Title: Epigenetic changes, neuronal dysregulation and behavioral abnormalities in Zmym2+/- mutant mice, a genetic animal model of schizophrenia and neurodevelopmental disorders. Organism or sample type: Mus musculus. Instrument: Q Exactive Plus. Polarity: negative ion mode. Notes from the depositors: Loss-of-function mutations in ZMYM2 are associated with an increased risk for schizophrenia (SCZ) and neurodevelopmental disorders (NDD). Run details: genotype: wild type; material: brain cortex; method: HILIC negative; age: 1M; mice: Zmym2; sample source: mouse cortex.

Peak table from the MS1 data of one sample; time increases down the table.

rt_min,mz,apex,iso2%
12.32,76.970,1.2e6,-
12.33,78.959,1.2e5,-
12.34,73.030,2.0e5,-
12.34,96.960,3.1e5,-
12.35,94.981,1.3e6,-
12.35,78.959,1.4e5,-
12.36,136.937,2.7e5,-
12.36,76.970,1.3e6,-
12.37,122.976,3.7e5,-
12.37,155.002,1.1e5,-
12.38,73.029,2.1e5,-
12.38,172.966,2.0e5,-
12.38,172.951,2.0e5,-
12.39,172.991,3.5e5,-
12.39,73.030,2.1e5,-
12.39,154.942,1.5e5,-
12.40,286.912,1.1e5,-
12.40,130.087,1.3e5,-
12.41,136.937,2.1e5,-
12.45,136.937,2.6e5,-
12.45,76.970,1.3e6,-
12.45,73.030,2.1e5,-
12.45,96.970,1.1e5,-
12.49,76.970,1.2e6,-
12.53,73.030,2.0e5,-
12.53,136.937,2.3e5,-
12.55,292.946,1.9e5,-
12.56,94.981,1.3e6,-
12.56,353.858,2.8e5,-
12.56,96.970,1.2e5,-
12.59,94.981,1.4e6,-
12.60,234.922,1.3e6,-
12.60,88.988,4.1e5,-
12.60,122.976,4.1e5,-
12.60,96.960,3.8e5,-
12.60,172.950,2.0e5,-
12.60,312.899,1.8e5,-
12.60,154.941,1.7e5,-
12.61,73.030,2.0e5,-
12.61,76.970,1.5e6,-
12.62,372.866,4.1e5,-
12.63,122.976,3.4e5,-
12.63,73.029,2.0e5,-
12.67,78.959,1.2e5,-
12.67,73.030,1.9e5,-
12.68,94.981,1.4e6,-
12.68,94.981,1.3e6,-
12.70,136.937,2.6e5,-
12.71,122.976,3.5e5,-
12.71,78.959,1.2e5,-
12.72,116.035,1.2e5,-
12.74,73.030,1.9e5,-
12.74,172.965,1.8e5,-
12.75,76.970,1.2e6,-
12.75,413.825,2.7e5,-
12.75,172.951,1.9e5,-
12.76,96.970,1.2e5,-
12.77,172.950,2.2e5,-
12.77,130.087,1.4e5,-
12.78,96.960,2.6e5,-
12.78,78.959,1.4e5,-
12.79,130.087,1.2e5,-
12.79,122.976,3.2e5,-
12.79,96.960,2.7e5,-
12.82,94.981,1.4e6,-
12.82,76.970,1.4e6,-
12.83,122.976,3.2e5,-
12.84,96.960,2.8e5,-
12.84,94.981,1.4e6,-
12.84,73.029,1.8e5,-
12.85,122.976,3.7e5,-
12.85,96.970,1.3e5,-
12.86,73.029,1.9e5,-
12.88,136.937,2.7e5,-
12.89,412.826,9.1e5,-
12.89,414.822,1.9e5,-
12.89,96.960,3.2e5,-
12.90,89.024,1.1e6,-
12.90,130.087,1.4e5,-
12.92,136.937,2.4e5,-
12.92,76.970,1.3e6,-
12.92,73.029,2.0e5,-
12.93,172.951,2.0e5,-
12.93,154.942,1.6e5,-
12.94,73.029,2.1e5,-
12.94,122.976,3.7e5,-
12.94,140.986,3.0e5,-
12.94,628.749,1.5e5,-
12.94,96.970,1.2e5,-
12.94,510.810,1.1e5,-
12.95,508.813,3.9e5,-
12.95,96.960,3.2e5,-
12.99,172.964,1.8e5,-
12.99,73.030,1.7e5,-
12.99,154.941,1.5e5,-
13.01,172.951,1.9e5,-
13.01,73.030,1.8e5,-
13.02,122.976,3.6e5,-
13.03,96.960,3.4e5,-
13.03,172.965,1.9e5,-
13.03,78.959,1.3e5,-
13.05,73.030,1.9e5,-
13.05,274.881,2.9e5,-
13.05,295.888,1.7e5,-
13.05,235.921,1.4e5,-
13.05,78.959,1.3e5,-
13.06,136.937,2.6e5,-
13.07,73.030,2.2e5,-
13.09,94.981,1.4e6,-
13.10,89.024,9.9e5,-
13.10,130.087,1.4e5,-
13.13,76.970,1.5e6,-
13.13,94.981,1.4e6,-
13.15,73.030,1.9e5,-
13.16,89.024,1.0e6,-
13.16,136.937,2.6e5,-
13.19,94.981,1.4e6,-
13.19,96.960,3.2e5,-
13.19,552.766,1.1e5,-
13.21,130.087,1.3e5,-
13.21,73.030,2.1e5,-
13.22,310.902,1.2e6,-
13.22,352.859,1.0e6,-
13.22,294.889,1.0e6,-
13.22,122.976,3.5e5,-
13.22,96.960,3.3e5,-
13.22,490.803,2.8e5,-
13.22,136.937,2.7e5,-
13.22,431.836,1.9e5,-
13.22,432.833,1.4e5,-
13.22,551.769,1.5e5,-
13.24,122.976,3.6e5,-
13.25,73.030,2.0e5,-
13.26,88.988,3.9e5,-
13.27,89.024,1.0e6,-
13.28,122.976,3.8e5,-
13.28,96.960,3.1e5,-
13.32,76.970,1.4e6,-
13.32,96.970,1.1e5,-
13.35,94.981,1.4e6,-
13.35,430.836,5.7e5,-
13.35,172.991,2.9e5,-
13.35,354.855,2.0e5,-
13.35,73.030,1.9e5,-
13.38,96.960,2.7e5,-
13.38,172.951,1.9e5,-
13.38,73.030,1.8e5,-
13.40,122.976,3.5e5,-
13.41,76.970,1.3e6,-
13.42,76.970,1.3e6,-
13.43,172.966,2.2e5,-
13.43,73.030,1.8e5,-
13.43,96.970,1.2e5,-
13.45,96.960,3.3e5,-
13.45,94.981,1.5e6,-
13.45,172.950,2.0e5,-
13.46,136.937,2.4e5,-
13.46,94.981,1.3e6,-
13.46,122.976,3.6e5,-
13.48,89.024,1.0e6,-
13.48,130.087,1.5e5,-
13.49,73.030,2.1e5,-
13.49,76.970,1.4e6,-
13.49,122.976,3.8e5,-
13.49,96.960,3.1e5,-
13.49,172.950,2.0e5,-
13.51,88.988,4.1e5,-
13.51,96.960,3.1e5,-
13.51,140.986,2.8e5,-
13.51,172.965,1.9e5,-
13.52,89.024,9.8e5,-
13.54,94.981,1.4e6,-
13.54,76.970,1.3e6,-
13.54,96.960,2.6e5,-
13.54,136.937,2.5e5,-
13.54,73.029,2.1e5,-
13.55,311.902,2.5e5,-
13.55,294.896,1.3e5,-
13.56,234.929,2.2e5,-
13.56,96.960,3.0e5,-
13.59,136.937,2.5e5,-
13.59,76.970,1.3e6,-
13.60,73.030,1.9e5,-
13.61,122.976,3.5e5,-
13.61,550.769,3.2e5,-
13.62,76.970,1.3e6,-
13.64,122.976,3.5e5,-
13.64,172.950,1.9e5,-
13.67,76.970,1.2e6,-
13.67,94.981,1.3e6,-
13.67,96.960,3.3e5,-
13.69,94.981,1.5e6,-
13.70,89.024,1.0e6,-
13.71,94.981,1.4e6,-
13.71,73.029,1.8e5,-
13.71,76.970,1.3e6,-
13.73,130.087,1.4e5,-
13.73,122.976,4.0e5,-
13.74,122.976,4.2e5,-
13.75,96.960,3.0e5,-
